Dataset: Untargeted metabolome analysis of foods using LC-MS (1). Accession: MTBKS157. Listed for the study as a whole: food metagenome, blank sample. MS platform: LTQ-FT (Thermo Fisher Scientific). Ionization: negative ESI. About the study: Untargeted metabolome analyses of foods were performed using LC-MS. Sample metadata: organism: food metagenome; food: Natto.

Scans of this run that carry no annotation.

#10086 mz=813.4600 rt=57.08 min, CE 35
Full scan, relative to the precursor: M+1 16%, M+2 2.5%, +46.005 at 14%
474.508|44
542.597|18
588.279|11
631.408|25
632.474|100
633.595|32
650.496|11
651.731|15
769.674|10
795.597|11

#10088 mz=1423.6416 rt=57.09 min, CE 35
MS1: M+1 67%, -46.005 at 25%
956.603|27
1320.486|66
1379.759|59
1393.058|39
1397.997|37
1401.269|31
1403.595|38
1404.658|100
1405.840|84
1408.400|37

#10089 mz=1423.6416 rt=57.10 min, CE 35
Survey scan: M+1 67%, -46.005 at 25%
1099.405|17
1206.722|20
1253.878|21
1366.392|16
1381.235|22
1394.324|22
1402.147|37
1403.641|23
1405.792|100
1406.596|35

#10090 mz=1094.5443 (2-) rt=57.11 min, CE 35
1970.597|100

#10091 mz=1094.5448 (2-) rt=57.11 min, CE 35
572.543|47
864.424|51
879.030|50
938.731|48
975.425|50
1076.863|71
1077.730|36
1963.652|74
1966.474|51
1969.604|100

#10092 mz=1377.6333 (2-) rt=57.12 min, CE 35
967.540|29
1025.449|20
1153.431|18
1171.497|100
1189.581|75
1213.489|21
1231.505|67
1317.442|34
1335.672|90
1359.591|39

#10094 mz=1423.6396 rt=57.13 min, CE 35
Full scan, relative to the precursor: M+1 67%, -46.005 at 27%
493.240|11
627.458|20
1000.662|12
1244.476|14
1251.057|12
1362.642|14
1370.840|15
1404.706|13
1405.701|100
1406.932|33

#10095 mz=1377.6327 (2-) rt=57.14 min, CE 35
967.484|31
1025.472|26
1171.542|99
1172.558|32
1189.482|68
1190.514|31
1231.519|42
1335.526|100
1336.645|55
1359.461|50

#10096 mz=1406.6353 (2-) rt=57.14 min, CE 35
1315.751|5
1335.696|9
1339.398|9
1377.522|100
1435.023|5
1435.626|66
1477.482|8
1937.716|18
1963.007|11
1999.399|8

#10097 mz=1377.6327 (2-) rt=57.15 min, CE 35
967.568|21
1009.472|16
1025.501|23
1153.477|18
1171.478|87
1189.507|83
1231.466|48
1317.456|37
1335.572|100
1359.502|55

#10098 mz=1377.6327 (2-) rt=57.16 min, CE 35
967.509|32
1009.524|19
1025.597|26
1171.503|100
1189.608|95
1213.503|24
1231.494|61
1317.606|25
1335.629|97
1359.505|49

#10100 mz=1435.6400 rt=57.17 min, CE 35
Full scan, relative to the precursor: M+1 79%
877.548|40
1169.505|34
1187.563|63
1205.618|34
1229.462|57
1247.650|77
1289.571|53
1375.541|48
1393.641|100
1417.451|38

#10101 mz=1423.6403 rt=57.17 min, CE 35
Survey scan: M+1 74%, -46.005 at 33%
946.336|42
986.903|24
1011.537|47
1206.126|25
1268.610|32
1278.643|26
1361.810|66
1379.617|32
1405.583|100
1406.432|23

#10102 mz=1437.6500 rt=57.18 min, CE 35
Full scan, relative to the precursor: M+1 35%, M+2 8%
878.523|28
1188.591|41
1206.471|25
1230.495|42
1248.566|65
1290.457|54
1376.616|37
1394.558|100
1395.548|35
1418.472|29

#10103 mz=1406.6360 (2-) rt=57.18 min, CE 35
1335.590|7
1376.969|6
1377.673|97
1393.560|8
1435.585|80
1477.325|7
1992.390|100

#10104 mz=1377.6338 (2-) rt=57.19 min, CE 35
1171.555|89
1172.572|68
1189.538|81
1190.616|73
1231.549|58
1335.549|100
1336.661|71
1359.448|40
1360.403|38
1986.039|61

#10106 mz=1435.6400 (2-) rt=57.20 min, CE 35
877.485|28
1169.644|32
1187.621|34
1205.543|29
1229.537|50
1247.472|71
1273.595|29
1289.480|49
1375.514|32
1393.483|100

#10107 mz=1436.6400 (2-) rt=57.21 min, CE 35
877.457|57
1093.522|39
1187.468|63
1229.549|72
1247.494|100
1289.433|55
1375.504|47
1393.633|75
1394.646|48
1417.429|54

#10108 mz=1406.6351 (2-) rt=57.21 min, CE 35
1273.544|4
1315.516|3
1335.539|5
1377.526|100
1393.502|5
1435.599|72
1477.707|3

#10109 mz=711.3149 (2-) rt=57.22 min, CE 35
370.312|17
450.190|22
581.383|23
622.374|41
648.036|19
666.426|46
680.374|18
688.446|28
692.393|100
693.401|28

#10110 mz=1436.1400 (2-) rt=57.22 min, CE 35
877.454|36
1169.528|31
1187.526|57
1205.472|43
1229.584|66
1247.443|82
1289.413|56
1375.453|57
1393.595|100
1417.401|43

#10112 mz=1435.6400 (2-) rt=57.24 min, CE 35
877.582|38
1169.451|31
1187.481|61
1205.581|35
1229.479|50
1247.565|89
1289.580|40
1375.539|56
1393.671|100
1417.530|34

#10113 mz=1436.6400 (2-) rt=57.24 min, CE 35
1187.570|51
1188.625|52
1229.515|57
1247.620|69
1248.528|99
1289.476|86
1290.512|68
1376.642|69
1393.560|100
1394.645|83

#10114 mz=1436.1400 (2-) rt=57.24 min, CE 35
877.531|57
1169.566|50
1187.616|66
1205.602|41
1229.575|64
1247.502|100
1289.413|69
1375.557|62
1393.484|97
1417.607|52

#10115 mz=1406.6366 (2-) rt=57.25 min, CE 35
1273.350|6
1335.536|7
1336.578|4
1376.938|12
1377.622|100
1378.606|86
1393.445|6
1435.609|70
1436.600|59
1478.420|5

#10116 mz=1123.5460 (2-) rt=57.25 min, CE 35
629.305|24
636.606|13
891.533|20
892.605|16
1093.895|86
1106.269|100
1243.226|17
1803.791|29
1982.444|27
1998.186|16

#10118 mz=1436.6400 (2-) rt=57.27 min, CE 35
877.417|40
1187.556|33
1229.414|42
1247.522|75
1289.528|42
1375.511|48
1393.524|97
1394.767|40
1417.412|44
1979.506|100

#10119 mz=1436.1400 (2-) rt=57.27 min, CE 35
877.496|37
1187.524|53
1205.613|34
1229.523|50
1247.613|76
1289.376|44
1375.485|54
1393.520|100
1417.499|36
1993.759|60

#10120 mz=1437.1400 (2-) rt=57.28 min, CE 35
1170.494|45
1188.641|48
1206.510|41
1230.630|63
1247.840|38
1248.635|88
1290.554|57
1376.643|65
1394.648|100
1418.415|47

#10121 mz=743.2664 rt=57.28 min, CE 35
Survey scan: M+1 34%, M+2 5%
269.071|22
311.274|100
725.468|13

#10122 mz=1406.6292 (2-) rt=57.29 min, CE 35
617.598|9
1303.550|11
1333.888|8
1335.709|9
1347.139|8
1351.921|9
1377.492|100
1378.532|85
1435.536|96
1436.626|28

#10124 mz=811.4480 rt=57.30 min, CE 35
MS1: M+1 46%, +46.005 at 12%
453.470|19
473.580|40
541.460|22
543.368|13
587.580|7
631.506|100
649.483|12
766.496|7
792.454|18
793.403|13

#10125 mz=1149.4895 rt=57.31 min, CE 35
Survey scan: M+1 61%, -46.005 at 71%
687.049|48
929.452|32
933.873|32
1030.486|42
1034.579|39
1104.746|65
1105.644|99
1107.668|100
1130.884|60
1131.929|37

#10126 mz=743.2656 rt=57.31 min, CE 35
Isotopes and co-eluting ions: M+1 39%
269.090|17
311.177|100
724.652|4
725.513|10

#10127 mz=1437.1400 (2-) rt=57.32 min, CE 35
878.433|25
1188.483|46
1206.650|31
1230.617|31
1248.321|77
1290.517|46
1376.488|46
1393.528|29
1394.622|100
1418.378|46

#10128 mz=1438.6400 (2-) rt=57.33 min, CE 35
1189.608|49
1207.635|30
1231.573|52
1249.533|81
1291.531|44
1377.620|48
1395.505|100
1419.434|32
1936.818|44
1986.851|28

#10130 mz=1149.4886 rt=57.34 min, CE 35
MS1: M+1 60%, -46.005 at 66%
421.171|72
559.696|77
576.220|56
719.530|67
886.644|57
961.430|81
1086.968|51
1105.665|100
1113.436|93
1119.225|46

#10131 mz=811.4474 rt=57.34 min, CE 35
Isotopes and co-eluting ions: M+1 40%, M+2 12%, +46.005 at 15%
441.505|10
453.470|14
473.417|48
511.204|9
541.462|15
544.246|15
631.410|100
649.681|11
766.525|14
792.410|46

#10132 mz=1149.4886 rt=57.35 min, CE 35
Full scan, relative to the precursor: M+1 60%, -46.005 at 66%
668.274|31
669.951|39
824.758|25
906.606|55
936.447|28
961.743|62
990.733|31
1106.820|63
1131.540|87
1132.524|100

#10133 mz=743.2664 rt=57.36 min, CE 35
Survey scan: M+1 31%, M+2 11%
269.183|14
311.279|100
699.552|3
724.667|3
725.471|23

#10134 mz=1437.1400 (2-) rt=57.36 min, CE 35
878.543|36
1170.519|29
1188.502|67
1206.687|30
1230.505|48
1248.509|78
1290.521|62
1376.532|48
1394.535|100
1417.958|30

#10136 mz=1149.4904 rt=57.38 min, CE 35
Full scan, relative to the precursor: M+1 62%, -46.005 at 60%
790.517|34
823.563|37
891.440|22
896.888|19
900.463|21
1090.415|49
1105.654|100
1130.668|67
1131.967|22
1132.804|23

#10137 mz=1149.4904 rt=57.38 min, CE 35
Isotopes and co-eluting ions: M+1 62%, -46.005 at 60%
631.404|31
669.394|43
923.739|30
966.632|39
1035.188|50
1086.391|30
1106.072|80
1106.811|31
1131.817|69
1132.678|100

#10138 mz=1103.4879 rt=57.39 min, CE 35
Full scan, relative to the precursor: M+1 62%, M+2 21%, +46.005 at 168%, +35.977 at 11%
1059.426|100

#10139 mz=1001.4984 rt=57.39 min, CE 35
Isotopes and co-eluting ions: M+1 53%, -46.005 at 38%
367.330|35
674.340|42
755.848|33
821.434|33
825.609|42
941.695|40
956.652|39
957.365|32
971.609|67
983.608|100

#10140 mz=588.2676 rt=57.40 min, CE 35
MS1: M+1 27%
526.282|3
552.357|6
570.277|100

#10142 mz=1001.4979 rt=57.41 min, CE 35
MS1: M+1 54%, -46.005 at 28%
599.581|100
652.590|57
675.550|46
732.620|40
812.793|56
850.614|60
876.713|47
888.547|48
971.637|57
983.222|87

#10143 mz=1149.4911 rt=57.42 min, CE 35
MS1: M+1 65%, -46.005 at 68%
740.748|17
961.561|40
974.542|15
1105.707|17
1106.737|53
1116.900|22
1119.621|20
1120.421|20
1131.502|75
1132.444|100

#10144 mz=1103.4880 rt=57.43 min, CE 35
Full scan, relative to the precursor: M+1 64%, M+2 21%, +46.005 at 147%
1059.435|100

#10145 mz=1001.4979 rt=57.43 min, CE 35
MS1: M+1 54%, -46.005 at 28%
373.201|37
567.998|82
684.744|39
774.680|41
798.918|41
818.660|35
958.501|54
965.008|100
982.706|38
984.529|54

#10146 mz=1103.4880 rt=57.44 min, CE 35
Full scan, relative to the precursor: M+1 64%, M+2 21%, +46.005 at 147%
1016.432|4
1059.515|77
1060.469|100
1086.537|4

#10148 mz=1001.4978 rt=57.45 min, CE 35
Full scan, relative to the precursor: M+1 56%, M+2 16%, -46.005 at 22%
527.529|26
703.655|39
731.152|59
741.725|26
750.623|25
851.131|34
957.863|100
965.311|46
971.888|23
983.501|34

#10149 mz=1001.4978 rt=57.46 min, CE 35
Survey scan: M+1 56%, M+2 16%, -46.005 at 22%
901.402|20
928.725|20
942.757|18
952.120|22
957.561|31
958.532|72
971.636|24
972.719|41
984.680|100
985.709|18

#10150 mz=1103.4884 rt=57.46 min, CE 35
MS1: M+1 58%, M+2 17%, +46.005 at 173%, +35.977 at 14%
1015.507|3
1059.472|100

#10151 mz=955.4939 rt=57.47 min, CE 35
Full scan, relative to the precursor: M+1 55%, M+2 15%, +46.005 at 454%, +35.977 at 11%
451.393|14
471.409|35
539.409|63
611.338|22
629.491|43
747.212|20
809.490|45
893.369|16
924.586|8
937.444|100

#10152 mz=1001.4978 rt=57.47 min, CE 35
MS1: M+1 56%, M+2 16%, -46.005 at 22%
571.497|54
587.453|16
733.239|15
871.362|14
959.527|75
972.266|13
973.656|15
981.217|23
985.426|100
986.479|13

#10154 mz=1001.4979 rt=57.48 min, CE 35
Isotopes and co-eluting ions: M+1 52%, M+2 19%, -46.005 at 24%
613.720|23
759.257|32
773.819|22
785.375|29
940.354|41
958.835|23
971.964|74
984.009|34
984.635|100
986.660|30

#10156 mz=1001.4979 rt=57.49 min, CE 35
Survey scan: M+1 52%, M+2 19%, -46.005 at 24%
571.538|42
587.471|20
785.943|19
815.548|19
959.513|21
962.281|14
972.624|33
973.646|46
981.528|35
985.542|100

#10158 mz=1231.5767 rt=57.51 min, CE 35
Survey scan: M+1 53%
863.381|12
967.427|29
1009.558|12
1025.408|35
1043.464|35
1051.369|17
1085.581|12
1171.504|70
1188.486|11
1189.536|100

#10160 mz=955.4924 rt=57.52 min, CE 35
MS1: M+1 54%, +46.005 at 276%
451.367|16
471.538|34
539.546|44
611.389|22
629.406|40
647.415|8
747.418|25
809.505|29
893.563|26
937.421|100

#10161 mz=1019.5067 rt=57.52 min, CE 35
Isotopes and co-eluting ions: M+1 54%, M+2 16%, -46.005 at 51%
461.433|6
586.168|5
587.460|13
804.618|10
956.512|100
975.581|14
989.523|13
997.718|16
1001.520|28
1002.609|6

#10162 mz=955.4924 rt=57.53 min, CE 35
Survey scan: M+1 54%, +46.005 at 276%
471.359|38
539.469|54
540.520|22
611.386|24
629.506|50
747.364|25
809.514|30
893.444|20
937.478|100
938.469|54

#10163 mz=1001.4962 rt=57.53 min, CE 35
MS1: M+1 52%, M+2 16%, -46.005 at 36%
520.501|10
571.267|28
704.604|11
958.976|26
959.613|38
963.571|9
969.711|12
973.757|9
984.816|25
985.515|100

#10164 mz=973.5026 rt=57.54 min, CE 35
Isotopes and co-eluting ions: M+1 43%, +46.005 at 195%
541.510|14
613.484|5
631.400|5
811.550|6
857.646|22
858.625|9
937.535|44
938.497|27
954.537|100
955.539|57

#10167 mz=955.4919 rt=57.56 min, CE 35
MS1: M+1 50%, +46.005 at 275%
471.344|27
539.448|48
540.454|16
611.333|22
629.404|44
747.454|25
809.513|28
893.495|20
937.459|100
938.568|59

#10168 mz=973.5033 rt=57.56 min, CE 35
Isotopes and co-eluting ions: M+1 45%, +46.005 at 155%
541.480|9
613.481|4
811.582|5
857.583|27
858.606|11
937.522|46
938.582|31
954.507|100
955.556|59
956.536|5

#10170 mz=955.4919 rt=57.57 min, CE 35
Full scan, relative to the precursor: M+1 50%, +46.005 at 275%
472.422|27
539.469|21
540.475|44
612.421|19
630.526|31
748.471|20
810.520|24
894.478|21
938.479|100
939.478|51

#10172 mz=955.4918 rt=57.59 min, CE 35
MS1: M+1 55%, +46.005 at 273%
471.424|21
539.443|45
540.538|17
611.344|23
629.427|31
747.418|30
809.559|24
893.476|23
937.472|100
938.583|56

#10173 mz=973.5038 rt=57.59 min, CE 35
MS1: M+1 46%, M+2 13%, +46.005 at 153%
541.525|6
613.303|4
710.497|4
857.574|21
858.579|11
937.543|44
938.506|27
954.508|100
955.522|60
956.562|4

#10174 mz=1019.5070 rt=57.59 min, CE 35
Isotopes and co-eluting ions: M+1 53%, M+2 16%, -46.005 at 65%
582.554|8
676.323|9
832.683|11
955.414|11
957.533|100
976.799|32
988.971|15
990.685|9
1001.967|31
1002.632|58

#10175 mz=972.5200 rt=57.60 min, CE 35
710.564|7
857.539|27
937.492|67
954.510|100
955.483|10

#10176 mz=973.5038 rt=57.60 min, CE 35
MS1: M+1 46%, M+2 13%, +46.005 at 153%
541.493|13
542.492|6
613.409|6
631.495|5
858.541|20
859.623|4
938.523|49
939.529|15
955.494|100
956.510|35

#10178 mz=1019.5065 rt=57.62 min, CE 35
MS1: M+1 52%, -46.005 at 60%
586.564|12
588.320|24
840.407|10
933.776|15
957.492|65
976.533|41
990.299|25
990.923|12
1002.501|100
1004.804|14

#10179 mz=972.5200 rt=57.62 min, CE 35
710.530|6
857.525|26
937.496|64
954.484|100
955.518|9

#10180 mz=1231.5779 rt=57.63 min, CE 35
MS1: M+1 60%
881.471|10
925.560|10
967.538|33
1009.473|18
1025.580|29
1043.604|33
1051.532|13
1171.464|59
1189.099|16
1189.707|100

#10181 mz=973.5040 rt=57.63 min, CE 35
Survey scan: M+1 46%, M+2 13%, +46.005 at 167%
541.518|10
542.475|5
613.395|4
631.476|5
858.559|21
859.656|5
938.465|50
939.495|14
955.539|100
956.544|29

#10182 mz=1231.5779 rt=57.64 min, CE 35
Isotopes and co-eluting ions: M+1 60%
967.428|23
968.547|13
1025.496|29
1043.481|20
1044.648|11
1051.424|15
1171.487|44
1172.566|17
1189.562|100
1190.559|57

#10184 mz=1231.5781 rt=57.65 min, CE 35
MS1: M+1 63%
881.599|7
925.588|10
967.520|29
1009.445|12
1025.518|26
1043.452|24
1051.501|14
1171.517|49
1188.948|11
1189.556|100

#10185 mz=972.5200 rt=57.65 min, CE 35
710.630|5
857.633|24
937.478|60
954.520|100
955.566|11

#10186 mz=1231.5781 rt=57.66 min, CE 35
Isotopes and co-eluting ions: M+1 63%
967.468|24
968.454|12
1009.441|11
1025.511|25
1043.500|19
1051.504|11
1171.516|34
1172.655|29
1189.559|100
1190.644|55

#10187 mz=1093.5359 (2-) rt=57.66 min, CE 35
432.109|15
747.564|22
782.757|18
890.538|18
1063.590|20
1075.464|28
1078.227|17
1920.615|15
1976.135|100
1980.984|16

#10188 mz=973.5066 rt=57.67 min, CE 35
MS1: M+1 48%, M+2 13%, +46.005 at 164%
541.474|7
613.315|4
711.581|4
857.835|4
858.536|20
859.728|4
938.499|45
939.613|15
955.487|100
956.535|32

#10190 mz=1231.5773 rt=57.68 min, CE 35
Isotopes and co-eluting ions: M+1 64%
967.409|24
968.478|12
1025.544|28
1043.525|26
1044.561|15
1051.457|14
1171.547|33
1172.637|24
1189.524|100
1190.535|46

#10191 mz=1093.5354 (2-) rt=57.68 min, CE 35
703.620|38
780.823|65
934.765|45
946.707|46
979.753|27
1050.642|25
1075.615|57
1967.174|100
1975.257|52
1995.966|38

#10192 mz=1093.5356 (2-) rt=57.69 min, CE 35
1918.038|27
1980.295|4
1983.653|100

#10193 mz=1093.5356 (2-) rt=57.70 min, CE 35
596.492|18
764.689|23
767.428|19
815.765|21
1047.595|20
1063.522|20
1076.593|62
1949.682|100
1960.769|18
1999.181|48

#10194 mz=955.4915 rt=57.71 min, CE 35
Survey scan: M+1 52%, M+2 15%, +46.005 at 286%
539.525|17
540.544|36
612.441|20
630.481|44
748.442|44
810.487|20
894.437|50
895.580|25
938.445|100
939.535|57

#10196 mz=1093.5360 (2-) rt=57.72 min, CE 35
705.461|15
1050.021|8
1051.405|10
1052.099|8
1076.563|23
1787.772|16
1865.296|34
1966.288|100
1969.250|55
1978.348|8

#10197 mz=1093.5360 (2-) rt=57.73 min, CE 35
449.788|29
734.777|28
776.341|31
1031.388|41
1075.299|50
1075.921|35
1797.730|32
1906.000|22
1957.618|100
1972.099|49

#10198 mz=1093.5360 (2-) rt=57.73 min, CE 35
766.344|3
1993.686|100
1997.812|4
1998.448|8

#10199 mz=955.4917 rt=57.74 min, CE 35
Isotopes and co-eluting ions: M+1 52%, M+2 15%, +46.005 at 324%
539.511|20
540.466|34
630.505|44
748.486|34
749.576|17
810.459|20
894.520|47
895.580|22
938.514|100
939.458|46

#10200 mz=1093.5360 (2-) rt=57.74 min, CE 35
985.304|4
993.595|3
1064.607|4
1065.747|5
1076.520|7
1965.068|100
1987.609|3

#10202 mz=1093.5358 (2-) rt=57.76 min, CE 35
489.184|5
702.454|5
719.343|5
757.845|6
1063.494|10
1924.852|6
1932.847|5
1940.636|100
1990.475|7
1998.945|13

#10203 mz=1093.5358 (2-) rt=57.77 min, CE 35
522.682|52
755.350|29
828.196|30
924.845|77
979.085|28
1052.230|29
1076.637|100
1901.322|25
1923.925|29
1996.385|28

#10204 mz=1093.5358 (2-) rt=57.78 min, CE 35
770.397|44
828.603|88
924.459|52
927.528|56
933.247|55
1050.504|45
1076.940|92
1078.391|50
1079.822|53
1998.783|100

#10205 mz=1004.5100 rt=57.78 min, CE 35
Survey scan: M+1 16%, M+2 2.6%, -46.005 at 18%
375.433|28
486.123|20
637.806|23
679.131|25
756.393|21
892.525|100
940.394|25
960.556|56
985.591|39
986.523|78

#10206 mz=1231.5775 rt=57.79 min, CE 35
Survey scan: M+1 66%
967.630|11
968.457|24
1010.497|11
1026.456|23
1044.505|26
1172.581|35
1173.489|12
1189.630|10
1190.510|100
1191.574|49

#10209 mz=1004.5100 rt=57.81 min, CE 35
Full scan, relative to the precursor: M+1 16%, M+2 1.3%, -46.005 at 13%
595.364|39
681.502|49
738.644|55
766.523|43
829.463|73
923.023|96
942.655|40
974.765|100
985.520|48
986.406|87

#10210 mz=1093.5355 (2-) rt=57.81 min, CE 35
716.632|66
748.747|41
964.422|55
1032.531|47
1050.733|54
1064.714|40
1073.540|100
1076.628|85
1077.689|48
1983.957|53

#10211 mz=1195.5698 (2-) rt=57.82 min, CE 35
859.223|4
1177.850|3
1977.350|100
1992.615|23
